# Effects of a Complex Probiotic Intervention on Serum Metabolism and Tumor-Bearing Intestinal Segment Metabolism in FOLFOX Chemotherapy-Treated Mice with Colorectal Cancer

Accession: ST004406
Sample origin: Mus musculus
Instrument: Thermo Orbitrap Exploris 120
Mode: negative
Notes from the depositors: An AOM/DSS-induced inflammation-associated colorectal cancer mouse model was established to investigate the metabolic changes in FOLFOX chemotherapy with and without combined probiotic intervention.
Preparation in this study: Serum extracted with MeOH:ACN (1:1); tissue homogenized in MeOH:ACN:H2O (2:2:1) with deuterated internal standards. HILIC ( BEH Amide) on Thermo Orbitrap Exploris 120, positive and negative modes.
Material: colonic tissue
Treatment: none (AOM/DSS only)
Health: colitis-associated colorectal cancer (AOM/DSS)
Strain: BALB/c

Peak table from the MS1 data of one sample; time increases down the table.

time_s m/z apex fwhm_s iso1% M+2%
83 157.050 1.7e5 10 - -
83 119.946 1.5e6 19 - -
83 121.944 5.9e5 15 - -
83 328.096 5.6e5 5 - -
83 189.112 3.8e5 4 - -
83 331.118 2.8e5 6 - -
83 98.020 2.6e5 9 - -
83 512.267 2.4e5 6 - -
83 506.287 2.1e5 9 - -
85 209.031 2.1e6 5 8 -
85 393.194 1.1e6 8 20 -
85 227.014 9.9e5 9 - -
85 209.948 5.8e5 13 - -
85 391.284 4.2e5 19 - -
85 287.054 3.9e5 5 - -
85 471.240 3.1e5 14 33 -
85 217.034 2.1e5 13 - -
85 232.975 2.0e5 5 - -
85 165.019 1.1e6 9 - -
85 137.917 2.6e5 13 - -
85 293.051 2.0e5 9 - -
86 88.004 7.6e5 30 - -
86 275.129 2.5e5 7 - -
86 840.574 2.3e5 14 59 -
87 220.064 1.8e6 5 9 -
87 121.029 4.5e5 34 - -
87 266.993 1.9e6 5 10 -
87 282.967 1.3e6 5 11 10
87 112.985 9.0e5 36 - -
87 129.055 7.0e5 19 - -
87 164.021 6.4e5 4 - -
87 259.042 4.2e5 4 - -
87 357.997 3.3e5 6 - -
87 256.020 2.5e5 23 - -
87 340.926 2.1e5 5 - -
87 373.971 2.0e5 11 - -
87 345.963 1.9e5 5 - -
87 367.944 1.8e5 4 - -
87 82.954 1.8e5 23 - -
88 193.013 1.8e6 5 - -
88 79.957 1.2e6 34 - -
88 195.010 6.0e5 5 - -
88 220.031 5.9e5 5 - -
88 188.035 5.8e5 5 - -
88 139.006 4.7e5 4 - -
88 211.027 3.5e5 4 - -
88 214.995 3.0e5 5 - -
88 323.111 2.9e5 5 - -
88 300.047 2.6e5 4 - -
88 140.010 2.0e5 5 - -
88 112.015 1.9e5 34 - -
88 403.055 1.9e5 3 - -
88 144.045 1.7e5 5 - -
89 237.054 2.0e6 5 - -
89 190.035 1.5e6 34 8 -
89 97.004 8.3e5 9 - -
89 102.019 7.9e5 34 - -
89 114.030 7.0e5 5 - -
89 94.980 6.8e5 34 - -
89 158.033 2.9e5 5 - -
89 174.022 2.3e5 9 - -
89 239.039 2.0e5 5 - -
89 116.928 2.1e6 25 - -
89 322.115 1.0e6 7 33 -
89 192.066 7.6e5 5 - -
89 181.050 6.7e5 5 - -
89 390.201 4.0e5 6 - -
89 339.057 3.5e5 5 - -
90 315.123 1.9e6 5 18 -
90 111.947 5.2e5 34 - -
90 371.242 5.0e5 7 23 -
90 175.024 3.8e5 8 - -
90 378.118 2.2e5 5 - -
90 351.099 1.7e5 5 - -
91 197.012 1.7e6 9 - -
91 162.939 3.9e5 22 - -
91 199.048 2.2e5 4 - -
91 356.094 2.1e5 5 - -
91 107.050 1.4e6 5 - -
91 162.041 6.4e5 7 - -
91 565.322 3.6e5 5 - -
91 311.167 2.6e5 30 - -
92 285.170 1.7e6 8 17 -
92 543.317 1.1e6 8 33 -
92 348.165 4.9e5 9 - -
92 305.054 4.4e5 6 - -
92 465.237 4.2e5 9 28 33
93 191.078 1.6e6 5 - -
93 539.343 1.2e6 5 35 -
93 263.139 8.9e5 5 17 -
93 410.151 8.6e5 5 15 38
93 374.174 7.4e5 6 - -
93 437.170 7.0e5 7 28 -
93 167.034 5.4e5 5 - -
93 575.319 4.0e5 5 - -
93 321.146 3.7e5 8 - -
93 131.057 3.5e5 5 - -
93 332.072 3.2e5 5 - -
93 816.574 2.6e5 17 - -
93 481.211 2.5e5 8 - -
